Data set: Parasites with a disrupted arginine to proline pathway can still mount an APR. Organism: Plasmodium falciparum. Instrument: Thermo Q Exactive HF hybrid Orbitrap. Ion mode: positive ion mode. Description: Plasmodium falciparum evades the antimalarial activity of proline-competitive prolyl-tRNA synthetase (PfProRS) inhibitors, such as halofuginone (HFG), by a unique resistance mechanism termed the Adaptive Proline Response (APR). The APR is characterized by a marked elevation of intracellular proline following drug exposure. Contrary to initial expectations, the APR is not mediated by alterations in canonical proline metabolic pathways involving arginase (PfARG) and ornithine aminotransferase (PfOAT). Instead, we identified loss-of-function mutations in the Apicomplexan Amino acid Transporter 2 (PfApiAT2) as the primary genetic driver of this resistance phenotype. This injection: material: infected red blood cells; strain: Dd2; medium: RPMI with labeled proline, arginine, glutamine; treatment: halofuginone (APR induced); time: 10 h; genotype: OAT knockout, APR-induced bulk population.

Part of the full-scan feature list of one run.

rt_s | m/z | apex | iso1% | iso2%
350 | 74.096 | 4.1e5 | - | -
350 | 762.526 | 8.1e5 | 44 | 5
350 | 272.294 | 5.2e5 | - | -
350 | 299.161 | 4.1e5 | - | -
350 | 732.552 | 1.7e6 | 49 | 12
350 | 195.088 | 5.5e5 | - | -
351 | 100.075 | 3.5e6 | - | -
351 | 124.087 | 3.4e6 | - | -
351 | 730.537 | 4.7e5 | 51 | -
351 | 158.027 | 2.1e6 | - | -
351 | 141.000 | 7.6e5 | - | -
352 | 346.309 | 7.3e5 | - | -
353 | 195.088 | 5.6e5 | - | -
353 | 228.268 | 4.7e5 | 17 | -
353 | 165.113 | 4.3e5 | - | -
353 | 124.087 | 3.4e6 | - | -
353 | 286.310 | 1.5e6 | 19 | -
353 | 388.253 | 1.4e6 | - | -
353 | 432.367 | 1.0e6 | - | -
353 | 118.065 | 8.9e5 | - | -
353 | 270.315 | 7.2e5 | 20 | -
353 | 172.133 | 7.2e5 | - | -
353 | 163.133 | 4.5e5 | - | -
353 | 615.178 | 4.1e5 | - | -
353 | 416.372 | 4.5e5 | 30 | -
354 | 358.367 | 2.8e6 | 25 | 2
354 | 340.393 | 9.0e5 | 26 | -
354 | 124.087 | 3.1e6 | - | -
354 | 244.263 | 2.0e6 | 15 | -
354 | 112.050 | 4.8e5 | 6 | -
355 | 158.027 | 2.1e6 | - | -
355 | 216.085 | 1.3e6 | - | -
355 | 198.128 | 6.5e5 | 18 | -
355 | 112.050 | 5.6e5 | 5 | -
355 | 74.096 | 3.7e5 | - | -
356 | 124.087 | 3.1e6 | - | -
356 | 404.336 | 1.8e6 | 25 | -
356 | 330.299 | 8.6e5 | 20 | -
356 | 330.336 | 7.4e5 | - | -
356 | 195.088 | 5.3e5 | - | -
356 | 100.075 | 3.4e6 | - | -
356 | 242.284 | 7.0e5 | 19 | -
356 | 130.159 | 6.0e5 | - | -
356 | 388.341 | 1.1e6 | 24 | 3
357 | 258.279 | 1.6e6 | - | -
357 | 74.096 | 4.4e5 | - | -
357 | 312.362 | 1.6e6 | 24 | -
357 | 304.284 | 5.3e5 | - | -
357 | 202.216 | 7.6e5 | - | -
357 | 199.188 | 7.3e5 | - | -
357 | 195.087 | 6.0e5 | - | -
357 | 200.237 | 4.4e5 | 13 | -
358 | 634.406 | 9.3e5 | 35 | -
358 | 141.000 | 7.2e5 | - | -
358 | 199.189 | 6.3e5 | - | -
358 | 318.278 | 5.1e5 | - | -
358 | 636.422 | 4.9e5 | 32 | 9
358 | 196.169 | 3.7e6 | - | -
359 | 100.075 | 3.5e6 | - | -
359 | 130.159 | 2.6e6 | - | -
359 | 302.304 | 3.4e6 | 21 | 2
359 | 430.388 | 7.9e5 | - | -
360 | 158.027 | 2.2e6 | 6 | -
360 | 141.000 | 7.5e5 | - | -
360 | 348.325 | 8.4e5 | 23 | -
360 | 165.113 | 4.4e5 | - | -
360 | 196.169 | 3.8e6 | - | -
360 | 172.133 | 6.7e5 | - | -
360 | 186.218 | 4.5e5 | - | -
361 | 608.391 | 1.7e6 | 33 | 7
361 | 284.331 | 1.6e6 | - | -
361 | 100.075 | 3.6e6 | - | -
361 | 214.253 | 5.2e5 | - | -
362 | 124.087 | 3.0e6 | - | -
362 | 230.247 | 2.5e6 | 14 | -
362 | 194.154 | 4.4e5 | - | -
362 | 100.076 | 3.4e6 | - | -
362 | 402.357 | 8.7e5 | 28 | 4
362 | 195.088 | 5.6e5 | - | -
362 | 624.386 | 3.8e5 | 37 | -
362 | 141.000 | 7.6e5 | - | -
363 | 231.170 | 5.5e5 | - | -
363 | 202.216 | 5.0e5 | - | -
364 | 112.050 | 3.4e6 | - | -
364 | 266.074 | 2.6e6 | - | -
364 | 74.096 | 4.3e5 | - | -
364 | 320.258 | 3.9e5 | - | -
364 | 100.075 | 3.5e6 | - | -
364 | 124.087 | 3.0e6 | - | -
364 | 244.227 | 2.1e6 | 14 | -
364 | 768.549 | 9.8e5 | 41 | 8
364 | 217.154 | 8.5e5 | - | -
364 | 746.568 | 7.1e5 | 44 | 12
364 | 594.376 | 4.9e5 | 33 | -
364 | 163.133 | 4.8e5 | 11 | -
365 | 558.318 | 2.5e6 | 31 | 6
365 | 217.154 | 8.5e5 | - | -
365 | 100.075 | 3.5e6 | - | -
365 | 216.085 | 1.4e6 | - | -
365 | 141.000 | 7.9e5 | - | -
366 | 320.294 | 6.6e5 | 26 | -
366 | 487.177 | 2.4e6 | 20 | -
366 | 554.286 | 1.2e6 | 31 | -
366 | 509.159 | 7.0e5 | 17 | -
367 | 556.302 | 1.4e6 | 28 | -
368 | 74.096 | 4.2e5 | - | -
368 | 552.269 | 3.9e5 | 36 | -
368 | 124.087 | 2.7e6 | - | -
368 | 432.279 | 1.0e6 | 20 | 4
368 | 306.242 | 4.5e5 | 22 | -
369 | 508.303 | 1.9e6 | 26 | 5
369 | 124.087 | 2.5e6 | - | -
369 | 100.075 | 3.6e6 | - | -
369 | 203.139 | 1.3e6 | - | -
369 | 158.027 | 2.0e6 | 8 | -
369 | 131.162 | 1.4e6 | - | -
370 | 141.000 | 6.5e5 | - | -
371 | 124.087 | 2.7e6 | - | -
371 | 197.173 | 5.4e5 | - | -
371 | 228.268 | 4.7e5 | 17 | -
371 | 171.149 | 4.1e5 | - | -
371 | 482.287 | 3.7e5 | 25 | -
371 | 100.075 | 3.5e6 | - | -
371 | 74.096 | 4.6e5 | - | -
372 | 203.139 | 2.3e6 | - | -
372 | 100.076 | 3.5e6 | 6 | -
372 | 187.225 | 2.4e6 | - | -
372 | 365.105 | 4.6e5 | 16 | -
372 | 194.115 | 4.4e5 | - | -
373 | 144.982 | 6.6e5 | - | -
373 | 100.075 | 3.2e6 | - | -
373 | 228.098 | 1.2e6 | - | -
374 | 100.076 | 3.2e6 | - | -
374 | 250.079 | 1.8e6 | 10 | -
374 | 455.188 | 1.6e6 | 19 | 3
374 | 144.982 | 1.6e6 | - | -
374 | 146.980 | 6.5e5 | - | -
374 | 124.087 | 2.6e6 | - | -
374 | 172.133 | 4.9e5 | - | -
374 | 141.000 | 6.4e5 | - | -
375 | 158.027 | 2.0e6 | 6 | -
375 | 100.075 | 3.5e6 | - | -
375 | 144.982 | 2.9e6 | - | -
375 | 146.980 | 1.5e6 | - | -
375 | 195.088 | 5.5e5 | - | -
375 | 292.226 | 5.3e5 | 19 | -
375 | 552.329 | 3.8e5 | 32 | 5
376 | 74.096 | 4.6e5 | - | -
376 | 144.982 | 3.8e6 | - | -
376 | 124.087 | 2.5e6 | - | -
376 | 146.980 | 1.7e6 | 5 | -
376 | 369.383 | 1.6e6 | 23 | 3
376 | 299.305 | 4.9e5 | 18 | -
377 | 163.133 | 5.2e5 | - | -
377 | 124.087 | 2.2e6 | - | -
377 | 158.027 | 2.0e6 | - | -
378 | 112.051 | 1.0e6 | - | -
378 | 172.133 | 5.0e5 | - | -
379 | 100.076 | 3.6e6 | - | -
379 | 100.076 | 3.4e6 | - | -
379 | 130.159 | 2.7e6 | - | -
379 | 158.027 | 1.9e6 | - | -
379 | 141.000 | 7.0e5 | - | -
380 | 100.076 | 3.5e6 | - | -
380 | 194.154 | 4.1e5 | 15 | -
380 | 127.073 | 1.2e6 | - | -
381 | 172.133 | 5.0e5 | - | -
381 | 171.149 | 4.2e5 | - | -
381 | 196.170 | 3.9e6 | - | -
381 | 124.087 | 2.4e6 | - | -
381 | 187.225 | 2.0e6 | - | -
381 | 158.027 | 1.9e6 | - | -
382 | 194.115 | 6.9e5 | - | -
382 | 502.292 | 5.0e5 | 28 | 5
382 | 171.149 | 4.3e5 | - | -
382 | 146.980 | 8.8e5 | - | -
382 | 476.306 | 7.7e5 | 25 | -
382 | 172.133 | 4.8e5 | - | -
383 | 100.076 | 3.5e6 | - | -
383 | 236.114 | 6.1e5 | - | -
383 | 74.096 | 4.7e5 | - | -
384 | 130.159 | 2.0e6 | - | -
384 | 278.211 | 5.2e5 | 20 | -
384 | 187.225 | 2.0e6 | - | -
384 | 172.133 | 4.5e5 | - | -
385 | 130.159 | 1.9e6 | - | -
385 | 216.085 | 9.9e5 | - | -
385 | 165.113 | 9.0e5 | - | -
385 | 251.175 | 1.3e6 | 16 | -
385 | 194.154 | 4.2e5 | - | -
386 | 203.052 | 6.1e5 | - | -
386 | 171.149 | 4.1e5 | - | -
386 | 158.027 | 1.7e6 | - | -
386 | 74.096 | 5.2e5 | - | -
386 | 172.133 | 4.4e5 | - | -
386 | 216.085 | 1.1e6 | - | -
387 | 144.982 | 1.5e6 | - | -
387 | 143.118 | 5.5e5 | - | -
388 | 130.159 | 1.6e6 | - | -
388 | 203.052 | 8.3e5 | - | -
